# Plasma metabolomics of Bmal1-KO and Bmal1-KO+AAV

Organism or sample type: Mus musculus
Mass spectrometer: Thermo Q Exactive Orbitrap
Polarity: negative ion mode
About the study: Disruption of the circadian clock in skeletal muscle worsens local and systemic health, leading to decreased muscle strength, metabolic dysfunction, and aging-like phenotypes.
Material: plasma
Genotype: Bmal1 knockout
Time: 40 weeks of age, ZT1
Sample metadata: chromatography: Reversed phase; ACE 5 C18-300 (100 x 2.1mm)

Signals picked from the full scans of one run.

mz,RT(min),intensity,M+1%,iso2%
162.839,1.67,1.6e5,-,-
278.033,1.67,1.5e5,8,-
135.012,1.68,3.3e5,6,6
245.064,1.68,2.6e5,-,-
112.016,1.68,2.0e5,-,-
227.030,1.69,8.1e5,9,2
139.999,1.69,1.2e5,-,-
125.035,1.69,9.9e4,-,-
139.051,1.69,4.5e5,6,-
249.012,1.69,3.2e5,10,-
166.014,1.69,1.8e5,9,-
122.025,1.69,9.5e4,-,-
251.077,1.70,1.2e5,14,-
215.032,1.70,6.6e5,-,-
269.087,1.70,4.3e5,12,-
217.029,1.70,2.5e5,-,-
119.035,1.72,3.7e5,-,-
217.082,1.72,2.1e5,-,-
144.078,1.72,3.8e5,6,-
164.071,1.73,1.1e5,12,-
130.051,1.74,4.9e5,5,-
332.110,1.74,2.4e5,15,-
285.070,1.74,1.2e5,-,-
202.072,1.74,4.3e5,9,-
238.048,1.74,3.7e5,9,29
278.054,1.74,3.4e5,10,35
292.103,1.74,2.8e5,14,-
258.059,1.74,2.4e5,-,-
241.044,1.74,2.8e5,-,-
248.077,1.74,1.7e5,12,-
214.033,1.74,1.6e5,-,-
349.124,1.74,1.0e5,16,-
187.108,1.75,7.4e5,8,-
315.082,1.75,9.9e4,16,-
173.986,1.77,7.1e5,7,5
197.006,1.77,1.8e5,10,-
174.040,1.77,1.4e5,7,-
241.032,1.77,1.0e5,-,-
310.096,1.78,1.9e5,-,-
158.046,1.78,1.4e5,-,-
243.048,1.79,1.8e5,7,-
203.997,1.79,5.1e5,7,5
188.993,1.80,9.4e4,-,-
199.022,1.81,3.0e5,7,-
281.039,1.81,2.1e5,10,-
224.067,1.81,1.8e5,7,-
285.058,1.81,1.1e5,11,-
270.059,1.81,5.4e5,10,1
72.992,1.82,9.4e4,-,-
90.027,1.83,3.2e5,-,-
185.056,1.83,2.3e5,7,-
256.130,1.83,3.1e5,12,-
233.077,1.83,1.6e5,11,-
115.004,1.83,1.5e5,-,-
296.098,1.83,1.5e5,-,-
245.993,1.83,1.4e5,-,-
88.040,1.83,1.2e5,-,-
173.993,1.83,3.4e5,6,33
340.076,1.84,1.2e5,14,-
229.046,1.84,4.4e5,10,-
252.009,1.84,1.5e5,-,-
189.040,1.84,1.3e5,-,-
272.125,1.85,2.6e5,13,-
157.025,1.86,2.4e5,7,-
201.013,1.86,1.1e5,-,-
90.027,1.86,2.9e5,-,-
299.085,1.87,1.0e5,-,-
253.044,1.87,9.9e4,10,-
228.048,1.87,5.5e5,-,-
90.027,1.88,2.9e5,-,-
173.009,1.89,5.4e5,6,-
103.040,1.89,4.0e5,4,-
177.040,1.89,1.1e5,-,-
171.027,1.89,1.1e5,-,-
190.928,1.89,1.9e5,5,-
180.973,1.89,1.3e5,-,-
272.075,1.89,9.8e4,-,-
158.978,1.90,2.2e5,-,-
240.098,1.90,9.5e4,-,-
201.038,1.90,2.4e5,-,-
269.087,1.90,1.0e5,14,-
362.120,1.91,1.4e5,13,-
269.039,1.92,4.6e5,9,-
240.048,1.92,2.1e5,7,-
138.019,1.93,4.8e5,8,-
109.040,1.93,1.8e5,-,-
264.009,1.93,9.6e4,-,-
279.059,1.94,4.0e5,11,-
185.994,1.94,2.4e5,-,-
162.839,1.94,1.8e5,-,-
352.076,1.94,1.7e5,14,-
160.842,1.94,1.7e5,-,-
243.063,1.94,1.5e5,12,29
206.996,1.94,7.0e5,8,5
165.005,1.94,3.3e5,-,-
153.030,1.94,1.8e5,-,-
220.028,1.94,1.4e5,-,-
257.993,1.94,1.2e5,-,-
147.030,1.95,3.1e5,8,-
257.077,1.95,2.0e5,12,-
